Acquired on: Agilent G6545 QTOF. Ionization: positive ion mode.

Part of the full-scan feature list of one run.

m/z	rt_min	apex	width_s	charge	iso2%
644.291	2.90	1.9e4	5	1	-
316.227	2.90	8.6e3	3	1	-
573.215	2.90	8.1e3	9	-	-
975.251	2.90	7.1e3	2	1	21
535.195	2.90	4.3e3	4	1	-
378.239	2.90	3.1e3	5	-	-
676.296	2.90	1.4e4	4	1	-
329.157	2.90	8.3e3	5	-	-
547.143	2.90	6.9e3	4	1	-
651.313	2.90	3.6e3	4	1	-
608.201	2.91	9.5e3	3	1	-
817.287	2.91	3.5e3	4	1	-
486.217	2.91	3.0e3	3	-	-
409.111	2.92	1.4e4	6	1	-
404.156	2.92	1.1e4	5	1	-
313.126	2.92	8.9e3	4	1	-
935.346	2.92	7.4e3	5	1	-
652.410	2.92	7.0e3	3	1	-
397.148	2.92	3.1e3	5	-	-
491.172	2.92	3.1e3	3	-	-
213.042	2.92	2.8e3	2	-	-
519.113	2.93	1.7e4	3	1	-
317.066	2.93	1.3e4	3	1	-
538.228	2.93	1.1e4	3	1	-
280.078	2.93	8.8e3	3	2	-
605.154	2.93	6.8e3	3	1	-
464.322	2.93	5.5e3	2	-	-
535.115	2.93	4.7e3	5	-	-
521.127	2.93	3.9e3	3	-	-
657.367	2.93	2.8e3	3	-	-
1063.377	2.94	1.9e4	2	1	21
559.158	2.94	1.5e4	3	-	-
341.139	2.94	1.3e4	5	1	-
358.130	2.94	1.1e4	4	1	-
725.294	2.94	7.4e3	5	1	14
271.060	2.94	6.4e3	3	-	-
471.126	2.94	5.2e3	3	-	-
693.200	2.94	5.1e3	3	1	-
561.160	2.94	3.9e3	7	-	-
815.239	2.94	3.0e3	4	1	-
235.096	2.94	3.0e3	2	-	-
271.096	2.94	2.9e3	4	-	-
621.128	2.94	2.8e3	3	-	-
281.186	2.95	7.4e3	4	-	-
837.221	2.95	6.2e3	3	1	-
679.164	2.95	4.3e3	3	-	-
420.075	2.95	4.0e3	2	-	-
833.249	2.95	4.0e3	5	1	-
434.091	2.95	3.9e3	4	-	-
875.235	2.95	3.5e3	4	1	-
452.230	2.95	2.9e3	4	-	-
712.256	2.95	6.0e3	4	1	-
285.040	2.95	3.2e3	4	-	-
301.048	2.96	1.3e4	2	2	-
633.103	2.96	1.3e4	3	1	-
321.561	2.96	1.2e4	3	2	-
299.110	2.96	7.3e3	9	-	-
642.113	2.96	6.9e3	3	1	-
739.274	2.96	6.5e3	6	1	-
582.115	2.96	6.1e3	2	2	-
453.172	2.96	6.0e3	4	-	-
353.034	2.96	5.7e3	4	-	-
461.142	2.96	5.5e3	5	-	-
625.061	2.96	5.0e3	3	1	54
479.333	2.96	4.9e3	3	-	-
605.108	2.96	4.3e3	4	-	-
575.119	2.96	3.3e3	2	-	-
185.115	2.96	3.1e3	6	-	-
607.105	2.96	3.0e3	3	-	-
621.193	2.97	1.6e4	3	1	-
300.063	2.97	1.4e4	4	-	-
403.157	2.97	1.0e4	4	-	-
832.246	2.97	9.4e3	5	-	-
447.185	2.97	6.1e3	4	-	-
437.106	2.97	4.6e3	3	-	-
750.291	2.97	4.3e3	6	1	-
651.241	2.97	4.3e3	4	1	-
459.220	2.97	3.8e3	4	-	-
541.133	2.97	3.2e3	4	-	-
446.202	2.97	3.1e3	4	-	-
567.144	2.97	2.9e3	2	-	-
481.168	2.98	1.7e4	4	1	9
660.262	2.98	6.4e3	7	1	21
355.173	2.98	6.1e3	6	1	-
451.157	2.98	5.1e3	4	-	-
411.163	2.98	4.1e3	7	-	-
491.210	2.98	3.9e3	4	-	-
556.276	2.98	3.5e3	6	-	-
541.189	2.99	1.3e4	4	-	-
584.122	2.99	1.2e4	3	-	-
144.048	2.99	1.1e4	3	-	-
646.213	2.99	1.1e4	6	1	-
306.101	2.99	6.8e3	3	-	-
662.208	2.99	6.2e3	6	-	-
536.234	2.99	4.6e3	4	-	-
688.281	2.99	4.4e3	5	1	-
521.343	2.99	4.2e3	3	-	-
493.134	2.99	4.2e3	4	-	-
550.286	2.99	3.6e3	8	-	-
526.175	2.99	3.5e3	3	-	-
